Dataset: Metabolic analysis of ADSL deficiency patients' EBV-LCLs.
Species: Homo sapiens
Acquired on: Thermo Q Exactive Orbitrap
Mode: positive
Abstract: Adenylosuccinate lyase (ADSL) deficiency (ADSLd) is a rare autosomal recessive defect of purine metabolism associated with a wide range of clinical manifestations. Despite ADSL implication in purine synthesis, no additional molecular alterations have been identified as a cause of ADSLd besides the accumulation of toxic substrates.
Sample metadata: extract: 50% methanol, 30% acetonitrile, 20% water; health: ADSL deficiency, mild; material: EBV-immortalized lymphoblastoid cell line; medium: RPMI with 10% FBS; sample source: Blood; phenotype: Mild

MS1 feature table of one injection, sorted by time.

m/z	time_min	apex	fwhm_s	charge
217.950	14.20	1.7e5	165	-
335.158	14.22	9.4e4	132	-
168.066	14.22	7.9e4	32	-
124.076	14.22	7.2e4	78	-
182.118	14.24	7.9e4	120	-
244.079	14.28	8.4e4	118	-
139.050	14.31	1.4e5	15	-
243.158	14.33	2.8e5	20	2
260.197	14.33	8.6e4	10	-
364.342	14.33	7.3e4	9	-
830.921	14.37	9.7e4	9	-
168.066	14.37	8.0e4	37	-
87.092	14.39	3.5e5	130	-
211.133	14.41	7.8e4	36	-
238.898	14.43	1.7e5	137	-
223.955	14.43	8.3e4	12	-
204.922	14.46	1.4e5	120	-
212.065	14.48	7.4e4	10	-
85.051	14.48	7.2e4	29	-
115.087	14.50	4.3e5	14	-
98.984	14.50	4.1e5	34	-
139.050	14.50	1.5e5	18	-
621.068	14.50	1.1e5	8	-
220.925	14.50	8.6e4	127	-
344.185	14.50	7.4e4	10	-
216.123	14.52	1.3e5	378	-
710.794	14.52	8.8e4	12	-
483.992	14.52	8.7e4	41	-
112.039	14.54	7.5e4	48	-
268.104	14.58	8.0e4	84	-
225.148	14.60	9.5e4	296	-
89.107	14.60	7.8e4	123	-
144.102	14.63	8.5e5	14	1
189.135	14.63	2.6e5	14	-
72.081	14.63	8.2e4	105	-
712.076	14.65	1.0e5	9	-
215.164	14.65	7.2e4	37	-
183.110	14.67	8.7e4	15	-
139.050	14.71	1.3e5	8	-
255.098	14.73	3.1e5	20	-
228.084	14.73	1.2e5	118	-
237.196	14.73	7.5e4	207	-
158.118	14.77	1.2e5	116	-
290.160	14.77	7.9e4	39	-
175.144	14.80	2.8e5	14	-
189.179	14.80	1.3e5	73	-
212.065	14.80	9.8e4	15	-
405.200	14.82	2.5e5	153	-
828.757	14.82	7.5e4	14	-
214.107	14.84	9.1e4	66	-
151.112	14.84	7.5e4	46	-
155.054	14.84	7.2e4	78	-
250.051	14.86	6.7e5	127	1
98.984	14.86	4.1e5	11	-
344.059	14.86	1.9e5	9	-
160.181	14.90	2.0e5	267	-
199.180	14.92	8.0e4	46	-
205.086	14.92	7.4e4	202	-
89.060	14.92	7.3e4	42	-
216.632	14.94	1.1e5	10	-
98.984	14.96	3.8e5	5	-
128.082	14.96	9.3e4	263	-
282.170	14.96	8.0e4	34	-
215.164	14.96	7.6e4	25	-
621.319	14.99	2.2e5	10	-
326.852	15.01	7.8e4	15	-
139.050	15.03	1.5e5	58	-
712.075	15.07	8.5e4	11	-
712.504	15.07	8.3e4	9	-
712.218	15.07	8.3e4	20	-
118.091	15.09	7.6e4	24	-
98.984	15.11	3.7e5	5	-
212.063	15.13	8.0e4	28	-
98.984	15.20	4.5e5	6	-
158.173	15.20	1.6e5	95	-
128.107	15.22	8.2e4	34	-
164.067	15.26	7.3e5	284	-
146.081	15.26	2.1e5	401	-
156.102	15.26	1.6e5	216	-
156.113	15.26	8.9e4	43	-
105.954	15.26	8.7e4	117	-
252.159	15.26	8.7e4	52	-
141.091	15.26	7.8e4	70	-
130.967	15.26	7.5e4	24	-
256.154	15.26	7.5e4	55	-
118.082	15.28	7.3e4	253	-
138.091	15.35	7.1e4	47	-
712.362	15.37	1.3e5	11	-
358.200	15.39	1.0e5	9	-
251.164	15.39	9.8e4	253	-
244.191	15.39	7.4e4	20	-
130.086	15.41	5.6e5	18	-
360.047	15.41	1.5e5	278	-
155.082	15.41	1.0e5	74	-
212.065	15.41	9.5e4	19	-
445.165	15.41	7.2e4	24	-
98.984	15.45	4.0e5	23	-
286.201	15.47	9.5e4	270	-
254.139	15.47	7.7e4	121	-
85.051	15.49	7.7e4	67	-
